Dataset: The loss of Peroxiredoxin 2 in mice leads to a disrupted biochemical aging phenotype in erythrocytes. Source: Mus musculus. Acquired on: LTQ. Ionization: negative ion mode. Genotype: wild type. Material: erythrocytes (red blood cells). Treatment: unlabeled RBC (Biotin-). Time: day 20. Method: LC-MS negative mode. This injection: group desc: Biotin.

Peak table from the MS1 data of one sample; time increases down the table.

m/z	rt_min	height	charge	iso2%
422.6	5.72	4.1e3	-	-
362.4	5.72	3.8e3	-	-
707.4	5.72	3.7e3	-	-
196.2	5.72	3.6e3	-	-
266.4	5.72	3.4e3	-	-
679.0	5.72	3.3e3	-	-
864.5	5.72	3.0e3	-	-
895.1	5.72	3.0e3	-	-
628.4	5.73	8.9e3	-	-
373.5	5.73	7.6e3	-	-
366.4	5.73	4.7e3	-	-
414.2	5.73	4.5e3	-	-
556.2	5.73	3.7e3	-	-
861.5	5.73	9.9e3	-	-
392.5	5.73	9.6e3	-	-
298.5	5.73	8.6e3	-	-
369.4	5.73	8.2e3	-	-
826.5	5.73	7.8e3	-	-
742.3	5.73	6.8e3	-	-
259.1	5.73	5.5e3	-	-
882.1	5.73	5.1e3	-	-
925.6	5.73	4.9e3	-	-
659.8	5.73	4.9e3	-	-
427.5	5.73	4.8e3	-	-
505.0	5.73	4.5e3	-	-
623.8	5.73	4.3e3	-	-
508.5	5.73	4.2e3	-	-
370.4	5.73	4.1e3	-	-
880.0	5.73	3.7e3	-	-
810.9	5.73	3.5e3	-	-
500.3	5.73	3.2e3	-	-
465.7	5.73	3.0e3	-	-
889.2	5.73	2.9e3	-	-
906.1	5.73	2.9e3	-	-
840.2	5.73	2.6e3	-	-
846.5	5.74	8.9e3	-	-
872.0	5.74	7.7e3	-	-
709.2	5.74	6.6e3	-	-
716.9	5.74	5.9e3	-	-
463.7	5.74	4.9e3	-	-
695.4	5.74	4.5e3	-	-
363.3	5.74	4.4e3	-	-
428.4	5.74	4.3e3	-	-
678.0	5.74	4.3e3	-	-
192.9	5.74	3.0e3	-	-
627.3	5.75	1.2e4	-	-
506.7	5.75	1.1e4	-	-
637.5	5.75	8.1e3	-	-
215.3	5.75	7.7e3	-	-
502.4	5.75	5.2e3	-	-
480.4	5.75	4.7e3	-	-
100.2	5.75	4.6e3	-	-
708.4	5.75	1.7e3	-	-
740.5	5.75	1.1e4	-	-
860.2	5.75	1.1e4	-	-
497.9	5.75	1.0e4	-	-
423.4	5.75	9.4e3	-	-
314.3	5.75	8.6e3	-	-
877.5	5.75	7.0e3	-	-
436.4	5.75	6.8e3	-	-
188.2	5.75	5.7e3	-	-
357.3	5.75	3.6e3	-	-
432.6	5.75	3.5e3	-	-
668.7	5.75	3.4e3	-	-
654.4	5.75	3.0e3	-	-
800.3	5.75	3.0e3	-	-
881.2	5.75	2.0e3	-	-
841.5	5.76	1.2e4	-	-
903.7	5.76	6.8e3	-	-
666.4	5.76	6.2e3	-	-
651.8	5.76	6.2e3	-	-
796.2	5.76	5.1e3	-	-
360.4	5.76	4.8e3	-	-
538.8	5.76	4.3e3	-	-
530.4	5.76	4.1e3	-	-
513.2	5.76	4.0e3	-	-
554.4	5.76	3.9e3	-	-
817.2	5.76	3.2e3	-	-
762.6	5.77	1.3e4	-	-
372.8	5.77	9.0e3	-	-
862.1	5.77	8.4e3	1	-
889.4	5.77	7.8e3	-	-
692.6	5.77	6.1e3	-	-
408.5	5.77	6.1e3	-	-
235.4	5.77	4.9e3	-	-
751.5	5.77	4.8e3	-	-
438.6	5.77	4.4e3	-	-
689.3	5.77	3.5e3	-	-
591.7	5.77	3.0e3	-	-
275.2	5.77	2.7e3	-	-
321.6	5.77	2.7e3	-	-
694.1	5.77	2.5e3	-	-
871.0	5.78	7.8e3	-	-
507.3	5.78	6.8e3	-	-
358.3	5.78	6.6e3	-	-
118.3	5.78	5.8e3	-	-
806.2	5.78	4.7e3	-	-
656.6	5.78	4.6e3	-	-
477.6	5.78	4.4e3	-	-
374.7	5.78	4.1e3	-	-
680.6	5.78	3.7e3	-	-
370.7	5.78	3.7e3	-	-
262.3	5.78	3.5e3	-	-
387.5	5.78	3.5e3	-	-
394.2	5.78	3.5e3	-	-
502.6	5.78	1.9e3	-	-
236.3	5.78	1.0e4	-	-
741.6	5.78	6.1e3	-	-
499.0	5.78	5.3e3	-	-
884.1	5.78	5.2e3	-	-
883.0	5.78	5.0e3	-	-
701.6	5.78	4.5e3	1	-
523.4	5.78	4.1e3	-	-
745.5	5.78	4.1e3	-	-
624.8	5.78	3.8e3	-	-
667.8	5.78	3.6e3	-	-
128.2	5.78	3.5e3	-	-
289.3	5.78	3.4e3	-	-
773.6	5.79	1.2e4	-	-
747.5	5.79	9.0e3	-	-
467.3	5.79	6.2e3	-	-
389.2	5.79	6.0e3	-	-
520.6	5.79	5.9e3	-	-
886.0	5.79	5.3e3	-	-
511.9	5.79	5.0e3	-	-
721.6	5.79	4.7e3	-	-
663.8	5.79	3.9e3	-	-
468.3	5.79	3.3e3	-	-
421.2	5.80	7.8e3	-	-
475.5	5.80	7.8e3	-	-
300.4	5.80	6.9e3	-	-
400.7	5.80	6.3e3	-	-
114.2	5.80	6.2e3	-	-
674.8	5.80	4.6e3	-	-
508.2	5.80	4.6e3	-	-
543.5	5.80	3.6e3	-	-
238.2	5.80	2.9e3	-	-
224.2	5.80	2.7e3	-	-
337.4	5.80	2.2e3	-	-
704.7	5.80	1.9e3	-	-
710.5	5.81	9.7e3	-	-
144.3	5.81	9.2e3	-	-
748.6	5.81	8.8e3	-	-
410.5	5.81	8.1e3	-	-
383.4	5.81	8.1e3	-	-
267.3	5.81	5.0e3	-	-
737.5	5.81	4.3e3	-	-
465.0	5.81	4.3e3	-	-
240.2	5.81	4.1e3	-	-
540.8	5.81	3.8e3	-	-
696.9	5.81	1.1e4	-	-
373.4	5.81	9.4e3	-	-
497.2	5.81	9.0e3	-	-
482.7	5.81	6.6e3	-	-
870.0	5.81	5.8e3	-	-
606.3	5.81	5.5e3	-	-
653.0	5.81	5.0e3	-	-
527.7	5.81	4.9e3	-	-
323.4	5.81	4.6e3	-	-
890.3	5.81	4.3e3	-	-
682.6	5.81	4.0e3	-	-
457.1	5.81	3.6e3	-	-
258.4	5.81	3.4e3	-	-
510.2	5.81	3.4e3	-	-
575.7	5.81	3.3e3	-	-
493.4	5.81	3.0e3	-	-
458.1	5.81	2.3e3	-	-
887.1	5.82	1.2e4	-	-
169.2	5.82	9.3e3	-	-
561.6	5.82	9.1e3	-	-
496.4	5.82	8.5e3	-	-
557.8	5.82	8.4e3	-	-
622.6	5.82	7.6e3	-	-
136.1	5.82	7.1e3	-	-
381.5	5.82	6.8e3	-	-
692.0	5.82	6.3e3	-	-
562.7	5.82	5.7e3	-	-
539.5	5.82	5.5e3	-	-
563.8	5.82	5.2e3	-	-
483.3	5.82	5.1e3	-	-
732.5	5.82	4.4e3	-	-
494.6	5.82	4.2e3	-	-
676.4	5.82	4.1e3	-	-
142.2	5.82	4.0e3	-	-
234.2	5.82	3.9e3	-	-
703.6	5.82	2.6e3	-	-
233.2	5.82	1.1e4	-	-
482.4	5.82	9.4e3	-	-
451.4	5.82	9.1e3	-	-
393.4	5.82	8.0e3	-	-
645.7	5.82	7.7e3	-	-
504.6	5.82	4.9e3	-	-
582.4	5.82	4.4e3	-	-
305.4	5.82	4.2e3	-	-
881.8	5.82	4.1e3	-	-
217.2	5.82	3.9e3	-	-
268.3	5.82	3.8e3	-	-
708.3	5.82	3.6e3	-	-
495.8	5.82	3.4e3	-	-
597.4	5.82	2.6e3	-	-
776.0	5.83	1.3e4	-	-
647.7	5.83	1.1e4	-	-
616.5	5.83	5.1e3	-	-
452.8	5.83	5.0e3	-	-
644.6	5.83	4.1e3	-	-
392.7	5.84	8.9e3	-	-
423.0	5.84	8.6e3	-	-
678.7	5.84	8.1e3	-	-
420.7	5.84	7.8e3	-	-
200.2	5.84	7.3e3	-	-
138.2	5.84	6.9e3	-	-
749.7	5.84	4.8e3	-	-
210.2	5.84	4.6e3	-	-
439.8	5.84	4.2e3	-	-
442.6	5.84	4.2e3	-	-
552.7	5.84	3.9e3	-	-
358.3	5.84	3.6e3	-	-
449.5	5.84	3.1e3	-	-
729.5	5.84	3.0e3	-	-
849.2	5.84	2.8e3	-	-
501.3	5.84	2.5e3	-	-
744.6	5.84	2.4e3	-	-
356.2	5.84	2.3e3	-	-
746.5	5.85	9.2e3	-	-
519.5	5.85	7.8e3	-	-
338.7	5.85	6.1e3	-	-
780.2	5.85	5.9e3	-	-
328.5	5.85	5.3e3	-	-
902.9	5.85	5.1e3	-	-
505.5	5.85	4.9e3	-	-
425.4	5.85	4.7e3	-	-
689.7	5.85	4.3e3	-	-
593.4	5.85	3.0e3	-	-
554.4	5.85	2.4e3	-	-
669.8	5.85	1.8e3	-	-
821.4	5.85	8.0e3	-	-
677.5	5.85	7.6e3	-	-
535.6	5.85	5.6e3	-	-
878.7	5.85	4.1e3	-	-
424.6	5.85	4.1e3	-	-
322.5	5.85	3.8e3	-	-
965.6	5.85	3.5e3	-	-
192.2	5.85	3.4e3	-	-
607.9	5.85	3.3e3	-	-
460.5	5.86	9.4e3	-	-
421.5	5.86	6.0e3	-	-
395.4	5.86	5.4e3	-	-
606.0	5.86	4.2e3	-	-
374.8	5.86	4.1e3	-	-
371.4	5.86	3.3e3	-	-
480.7	5.86	3.2e3	-	-
816.7	5.86	2.8e3	-	-
202.2	5.86	2.5e3	-	-
861.1	5.87	1.1e4	-	-
398.8	5.87	9.9e3	-	-
775.6	5.87	7.6e3	-	-
662.8	5.87	7.0e3	-	-
632.7	5.87	6.7e3	1	-
883.7	5.87	5.7e3	-	-
292.7	5.87	5.3e3	-	-
387.2	5.87	4.3e3	-	-
361.3	5.87	4.0e3	-	-
700.7	5.87	3.7e3	-	-
806.7	5.87	3.6e3	-	-
265.2	5.87	3.0e3	-	-
636.9	5.87	8.4e3	-	-
677.9	5.87	8.2e3	-	-
419.3	5.87	6.9e3	-	-
354.6	5.87	6.8e3	-	-
348.5	5.87	6.2e3	-	-
840.4	5.87	6.1e3	-	-
690.6	5.87	5.7e3	-	-
606.9	5.87	5.5e3	-	-
668.9	5.87	3.8e3	-	-
710.4	5.87	3.7e3	-	-
429.3	5.87	3.6e3	-	-
388.6	5.87	3.1e3	-	-
722.3	5.88	8.0e3	-	-
207.2	5.88	7.8e3	-	-
823.2	5.88	7.2e3	-	-
640.7	5.88	4.1e3	-	-
654.5	5.88	3.2e3	-	-
275.2	5.88	2.9e3	-	-
771.7	5.88	2.4e3	-	-
440.4	5.88	2.0e3	-	-
814.6	5.89	4.0e3	-	-
722.8	5.89	3.9e3	-	-
751.5	5.89	3.1e3	-	-
889.2	5.89	1.0e4	-	-
481.4	5.89	8.9e3	-	-
411.4	5.89	7.6e3	-	-
665.7	5.89	5.6e3	-	-
476.5	5.89	5.4e3	-	-
400.0	5.89	4.7e3	-	-
360.4	5.89	3.9e3	-	-
335.5	5.89	3.6e3	-	-
508.4	5.89	3.5e3	-	-
523.7	5.89	3.3e3	-	-
366.7	5.89	3.2e3	-	-
849.4	5.89	3.2e3	-	-
903.5	5.89	3.0e3	-	-
587.6	5.89	2.2e3	-	-
431.2	5.90	6.0e3	-	-
884.9	5.90	5.7e3	-	-
412.6	5.90	5.1e3	-	-
126.2	5.90	4.5e3	-	-
733.7	5.90	4.3e3	-	-
391.5	5.90	4.1e3	-	-
369.3	5.90	3.4e3	-	-
655.9	5.90	3.2e3	-	-
493.8	5.90	3.1e3	-	-
452.5	5.90	2.8e3	-	-
556.2	5.91	1.0e4	1	-
638.4	5.91	8.7e3	-	-
689.7	5.91	7.9e3	-	-
793.6	5.91	7.5e3	-	-
375.3	5.91	6.9e3	-	-
242.3	5.91	6.4e3	-	-
534.6	5.91	6.4e3	-	-
372.2	5.91	5.8e3	-	-
258.5	5.91	4.8e3	-	-
620.9	5.91	4.6e3	-	-
537.6	5.91	4.2e3	-	-
441.4	5.91	4.0e3	-	-
574.7	5.91	3.6e3	-	-
418.6	5.92	9.6e3	-	-
465.6	5.92	6.8e3	-	-
652.7	5.92	5.3e3	-	-
623.7	5.92	4.3e3	-	-
457.3	5.92	3.9e3	-	-
830.3	5.92	3.7e3	-	-
365.3	5.92	3.6e3	-	-
698.6	5.92	3.2e3	-	-
194.2	5.92	3.1e3	-	-
414.1	5.92	2.7e3	-	-
224.2	5.92	1.8e3	-	-
813.5	5.92	1.0e4	-	-
448.5	5.92	9.5e3	-	-
645.7	5.92	7.1e3	-	-
723.3	5.92	6.9e3	-	-
442.3	5.92	5.8e3	-	-
610.5	5.92	5.3e3	-	-
422.7	5.92	5.0e3	-	-
453.4	5.92	4.2e3	-	-
805.7	5.92	4.1e3	-	-
377.3	5.92	4.0e3	-	-
321.5	5.92	3.4e3	-	-
536.7	5.92	3.1e3	-	-
383.3	5.92	3.0e3	-	-
530.4	5.92	2.3e3	-	-
396.6	5.93	8.7e3	-	-
476.4	5.93	5.5e3	-	-
462.6	5.93	5.0e3	-	-
562.6	5.93	4.9e3	-	-
374.3	5.93	4.5e3	-	-
693.9	5.93	4.2e3	-	-
583.6	5.93	4.0e3	-	-
401.5	5.93	3.4e3	-	-
708.7	5.93	3.0e3	-	-
468.4	5.93	2.2e3	-	-
426.3	5.93	2.0e3	-	-
462.2	5.94	1.1e4	-	-
438.4	5.94	6.2e3	-	-
872.3	5.94	5.5e3	-	-
259.1	5.94	4.3e3	-	-
740.7	5.94	3.6e3	-	-
565.7	5.94	2.0e3	-	-
306.4	5.94	1.6e3	-	-
397.5	5.94	1.2e4	-	-
877.6	5.94	7.2e3	-	-
280.4	5.94	6.4e3	-	-
386.7	5.94	4.0e3	-	-
142.2	5.94	3.3e3	-	-
687.5	5.94	2.5e3	-	-
615.7	5.94	2.0e3	-	-
459.5	5.95	1.0e4	-	-
777.6	5.95	1.0e4	-	-
664.6	5.95	8.4e3	-	-
721.7	5.95	5.4e3	-	-
535.5	5.95	3.7e3	-	-
440.4	5.95	3.5e3	-	-
676.4	5.95	3.2e3	-	-
247.3	5.95	2.9e3	-	-
376.3	5.95	2.8e3	-	-
310.4	5.95	2.7e3	-	-
612.3	5.95	2.5e3	-	-
845.3	5.96	7.4e3	-	-
141.1	5.96	6.8e3	-	-
338.6	5.96	6.4e3	-	-
203.2	5.96	5.3e3	-	-
208.2	5.96	5.0e3	-	-
732.7	5.96	4.9e3	-	-
410.7	5.96	4.1e3	-	-
566.5	5.96	2.9e3	-	-
806.6	5.96	2.3e3	-	-
769.4	5.96	1.4e3	-	-
518.6	5.96	1.0e4	-	-
795.1	5.96	9.3e3	-	-
679.0	5.96	7.6e3	-	-
474.3	5.96	6.6e3	-	-
